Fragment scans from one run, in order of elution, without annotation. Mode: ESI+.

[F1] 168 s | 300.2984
mz,intensity
123.0413,59
140.1446,88
153.9806,49
184.0518,46
207.1007,61
209.1257,100
209.1505,53
223.0996,52
257.2437,56
262.1140,51

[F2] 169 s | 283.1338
mz,intensity
109.0657,9
153.0241,8
178.1215,13
196.0519,9
205.0854,9
205.1332,100
206.1338,16
212.0680,8
247.0861,9
281.1751,18

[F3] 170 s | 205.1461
mz,intensity
55.9497,7
94.0763,8
105.0370,6
123.0082,7
129.0675,8
157.0623,8
158.0602,7
162.9760,21
178.1205,100
196.1292,9

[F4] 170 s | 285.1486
mz,intensity
121.0695,7
139.0710,8
163.0760,9
171.0122,10
178.0744,7
205.1333,100
206.1370,13
207.1450,11
283.1201,10
283.1506,14

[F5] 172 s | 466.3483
mz,intensity
159.1211,12
202.0081,10
238.1666,10
281.1037,10
337.2540,23
412.2842,100
413.2911,27
430.2957,51
431.2955,25
448.3042,13

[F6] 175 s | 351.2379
mz,intensity
140.1605,53
183.1335,92
195.1003,52
205.1335,63
253.1100,67
255.0910,63
290.9533,53
346.2292,67
349.1599,86
349.2034,100

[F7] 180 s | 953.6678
mz,intensity
185.0122,9
323.0935,11
337.1630,9
348.7177,10
454.6908,9
469.2047,9
483.3602,10
488.2978,100
489.3032,35
515.1030,9

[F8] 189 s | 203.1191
mz,intensity
105.0371,61
119.0290,56
147.0437,54
153.0242,54
158.0240,57
162.9772,100
178.0267,56
178.1226,83
195.0754,54
200.0027,64

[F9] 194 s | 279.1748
mz,intensity
123.0833,11
135.1163,9
163.1118,9
182.0313,10
203.0619,6
203.1060,100
204.1127,8
259.1734,6
268.0686,7
277.1417,8

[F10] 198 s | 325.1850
mz,intensity
180.0751,90
181.0842,39
182.0574,36
209.0794,55
225.0749,100
227.0927,65
247.1365,47
279.1595,100
280.1626,43
323.1740,57

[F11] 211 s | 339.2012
mz,intensity
181.0874,41
193.1224,31
194.0917,39
196.0732,41
223.0949,30
239.0919,100
240.0651,30
241.1077,41
242.1134,27
293.1737,36

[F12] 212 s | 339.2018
mz,intensity
123.0418,37
149.0983,29
194.0921,89
196.1108,39
239.0889,73
241.1043,100
293.1750,79
294.1713,27
337.1602,37
337.2076,34

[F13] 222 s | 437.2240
mz,intensity
195.1141,49
239.0970,51
262.9102,57
263.1103,55
263.1329,67
265.0859,49
280.1273,57
323.0899,54
349.1535,52
409.1617,100

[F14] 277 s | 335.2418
mz,intensity
138.0715,46
159.0908,46
172.0691,51
192.0988,48
214.9195,89
236.1059,51
274.0460,55
301.1198,50
333.2029,100
333.2299,67

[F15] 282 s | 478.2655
mz,intensity
104.0197,74
162.8447,100
181.0845,75
265.1472,78
281.1670,75
327.3163,86
361.2075,80
379.1761,77
391.2311,89
468.5579,78

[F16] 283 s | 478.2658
mz,intensity
478.2358,100

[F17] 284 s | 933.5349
mz,intensity
300.0233,2
338.9848,3
438.1820,3
476.6903,3
478.1380,3
478.2332,100
479.2380,28
480.2335,35
481.2379,9
508.8360,3

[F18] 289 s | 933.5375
mz,intensity
478.2344,100
479.2366,27
480.2325,30
481.2342,8

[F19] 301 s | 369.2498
mz,intensity
105.0694,32
166.1036,35
194.1310,28
195.0989,68
253.1032,32
267.1217,76
281.1384,71
295.1540,52
335.2210,100
336.2261,32

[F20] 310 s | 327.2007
mz,intensity
137.0608,31
154.0642,9
170.0556,11
179.0712,10
181.0844,51
203.8758,9
212.0643,9
213.0747,100
214.0756,10
325.1993,10

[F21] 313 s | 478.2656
mz,intensity
111.0672,79
131.0827,85
140.0728,80
151.0706,72
208.0703,68
237.1078,100
265.1111,71
310.9417,79
313.1314,69
470.6784,71

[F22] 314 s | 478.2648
mz,intensity
111.0442,63
217.0834,68
229.0826,77
239.0945,72
260.0608,79
260.1040,83
270.1272,79
329.2664,65
379.1736,100
428.1805,100

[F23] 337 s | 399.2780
mz,intensity
105.0735,10
199.0739,54
225.0873,13
237.1491,12
253.0891,10
299.1625,100
300.1623,18
384.1591,10
397.1720,13
397.2518,12

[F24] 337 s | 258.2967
mz,intensity
103.0721,38
154.0963,37
176.1094,40
180.9559,42
189.1664,57
201.0673,41
216.1347,40
239.2392,37
256.2637,68
256.3027,100

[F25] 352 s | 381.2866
mz,intensity
123.0476,57
139.0740,43
178.0953,100
179.1057,86
221.1124,47
248.2096,48
267.1164,53
279.1562,60
307.1917,71
363.2469,68

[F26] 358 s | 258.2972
mz,intensity
113.1346,21
123.9918,18
133.0973,25
164.1572,18
168.0679,19
187.0770,19
195.0219,21
195.0590,18
197.0220,18
256.3011,100

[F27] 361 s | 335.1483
mz,intensity
105.0714,66
189.0717,61
205.8749,67
215.0653,75
237.0956,64
245.0816,73
255.1570,63
255.1824,69
256.1018,61
333.2038,100

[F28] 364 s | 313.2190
mz,intensity
108.0554,8
112.0171,6
137.0624,8
138.0681,7
149.0252,24
154.0593,9
181.0835,8
183.1002,11
197.0812,100
199.0978,8

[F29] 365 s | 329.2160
mz,intensity
127.0379,15
137.0585,12
155.0650,6
156.0438,7
170.0571,6
181.0856,43
182.0903,8
213.0745,58
214.0790,9
215.0907,100

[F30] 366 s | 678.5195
mz,intensity
142.9440,61
167.0712,62
181.0834,100
235.0262,56
329.1725,56
370.1599,63
385.1463,60
505.1569,64
604.3383,58
621.3263,55

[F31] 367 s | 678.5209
mz,intensity
187.0716,61
207.0729,65
222.0897,64
301.1490,100
321.2000,67
349.1295,66
361.0029,64
397.2918,95
451.2300,73
661.4653,66

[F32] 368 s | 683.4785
mz,intensity
186.0851,98
255.9778,100
261.0740,90
262.1006,88
311.1035,98
351.2333,88
439.1273,90
439.9866,100
603.7906,92
681.3760,90

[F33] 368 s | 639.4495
mz,intensity
105.0735,43
132.9070,45
339.2480,43
361.1947,57
362.2403,47
363.1118,58
363.2178,58
363.2559,50
365.2292,100
367.0275,46

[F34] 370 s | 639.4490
mz,intensity
141.1557,85
179.1055,76
185.0847,72
247.0789,69
261.1216,82
301.1445,90
302.1422,100
351.1843,72
363.2224,97
402.8580,72

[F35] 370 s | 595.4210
mz,intensity
169.0934,24
199.0957,55
267.1234,31
300.1568,25
301.1389,33
301.1629,41
313.1946,38
315.2155,29
317.1142,100
509.2788,28

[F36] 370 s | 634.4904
mz,intensity
125.9602,35
200.1032,34
235.0777,36
280.7828,36
301.1454,100
302.1501,56
305.1099,33
328.2017,50
424.2488,34
553.3016,33

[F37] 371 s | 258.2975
mz,intensity
163.0704,72
165.0992,82
170.1637,75
178.9942,79
189.1838,85
199.1025,100
214.9922,74
239.0974,75
254.0235,75
256.2663,75

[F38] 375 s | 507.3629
mz,intensity
150.8678,38
185.1174,36
221.1182,55
238.1478,36
251.0885,40
282.9980,36
408.2115,37
421.2177,100
460.4099,39
461.2470,39

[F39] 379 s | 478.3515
mz,intensity
75.9420,32
167.0660,32
181.0842,33
212.9839,31
248.1248,33
254.2138,36
353.1696,35
421.8835,32
434.2587,100
435.2559,46

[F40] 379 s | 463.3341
mz,intensity
105.0163,34
116.9731,38
177.1245,42
306.1897,34
337.1602,55
362.2133,34
367.0652,34
397.2586,41
419.1866,100
461.2396,49

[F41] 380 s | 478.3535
mz,intensity
139.0362,24
189.0989,21
261.1026,20
285.1372,26
367.3092,19
412.8028,20
434.2553,100
435.2566,25
448.2796,35
449.2761,80

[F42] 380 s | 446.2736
mz,intensity
103.0558,75
156.0734,75
179.0496,67
213.0855,67
217.0919,89
221.1121,72
225.0855,100
260.0748,69
279.0883,81
347.2505,83

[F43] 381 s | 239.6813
mz,intensity
137.0748,35
154.1159,30
165.1069,46
188.1289,32
203.1121,38
204.1210,47
211.0833,32
218.1345,100
225.1435,78
232.1614,33

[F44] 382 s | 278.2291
mz,intensity
149.0259,100
149.0512,8
149.1327,7
168.0266,9
195.0357,7
205.0869,7
225.0796,9
229.0733,9
231.9310,8
276.0950,7

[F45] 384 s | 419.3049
mz,intensity
227.0982,74
273.1445,81
300.1197,64
337.2322,67
339.1349,67
341.4215,67
350.8922,100
379.2537,68
381.2275,74
417.2399,65

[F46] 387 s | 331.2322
mz,intensity
175.0760,12
181.0827,17
183.1022,23
213.0733,20
215.0898,100
216.0920,19
263.1359,11
267.9344,8
281.1403,8
331.2278,12

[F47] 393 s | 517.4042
mz,intensity
143.0439,61
153.0606,58
258.1437,56
265.1695,60
282.1383,58
294.0695,56
315.0640,65
319.1598,61
337.1366,100
515.3140,55

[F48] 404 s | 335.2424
mz,intensity
147.0600,72
165.0942,75
208.1461,68
214.9234,64
215.1440,86
247.1323,68
253.2218,79
295.1999,67
333.1765,69
333.2461,100

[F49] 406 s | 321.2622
mz,intensity
149.0928,33
152.0456,20
166.0670,20
180.1128,23
207.1017,37
221.0766,37
221.1171,100
235.1328,24
313.2089,22
319.2225,30

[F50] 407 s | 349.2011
mz,intensity
161.0239,44
175.0730,46
177.1325,43
180.9824,43
195.9733,52
231.0652,98
235.1388,52
254.0742,43
271.3219,49
347.2246,100

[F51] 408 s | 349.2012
mz,intensity
91.0572,51
200.0526,51
208.9178,70
245.1375,53
248.9089,51
270.3207,77
290.1857,53
309.2047,69
318.9500,69
347.2571,100

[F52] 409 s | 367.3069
mz,intensity
121.0647,53
137.0574,100
175.9692,62
227.0720,51
237.1061,81
244.7793,51
300.8880,55
334.0599,55
365.1461,69
365.2747,71

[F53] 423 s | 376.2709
mz,intensity
142.1197,76
201.0983,94
211.1008,97
219.0167,79
243.1574,87
321.3035,77
327.1901,94
332.2046,100
341.1931,86
374.2267,77

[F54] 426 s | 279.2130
mz,intensity
91.1179,37
138.1359,41
184.0898,43
185.0386,52
220.9397,40
247.0570,41
248.1026,38
254.0550,40
273.0845,40
277.1779,100

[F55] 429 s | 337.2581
mz,intensity
179.1064,4
180.1124,3
220.1434,3
248.1370,3
249.1477,100
250.1515,11
277.1797,4
319.2260,8
320.2332,3
335.2185,3

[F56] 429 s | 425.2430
mz,intensity
153.0483,38
175.0468,43
205.1248,38
220.9378,66
288.9223,100
299.8849,41
319.0641,45
365.1966,65
383.2117,59
393.1809,43

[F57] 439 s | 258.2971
mz,intensity
127.1174,98
142.0935,86
177.0584,72
187.0715,79
190.9696,100
191.9415,86
192.9600,79
225.2020,77
243.1199,89
256.2650,70

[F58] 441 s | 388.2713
mz,intensity
100.0802,59
141.0591,53
185.0227,56
197.1367,56
227.9396,55
265.1470,73
272.0962,97
276.1196,100
353.3396,60
375.7199,53

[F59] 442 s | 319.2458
mz,intensity
95.0844,77
175.0786,67
197.0670,64
207.0932,74
261.1546,73
268.8699,68
274.0363,92
277.1809,79
279.2452,64
317.2083,100

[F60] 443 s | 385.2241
mz,intensity
101.0800,37
172.0458,27
176.1095,27
181.0496,32
181.0925,34
197.0590,100
227.0065,30
271.0988,49
300.1092,28
309.0086,28

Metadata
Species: Cyanobacteria
Acquired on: maXis
Preparation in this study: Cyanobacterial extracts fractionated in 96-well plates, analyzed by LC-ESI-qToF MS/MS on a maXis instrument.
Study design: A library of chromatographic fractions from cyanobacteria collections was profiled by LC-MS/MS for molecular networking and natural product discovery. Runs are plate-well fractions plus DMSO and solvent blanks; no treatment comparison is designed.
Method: LC-ESI-qToF MS/MS, maXis
Study: Cyanobacteria
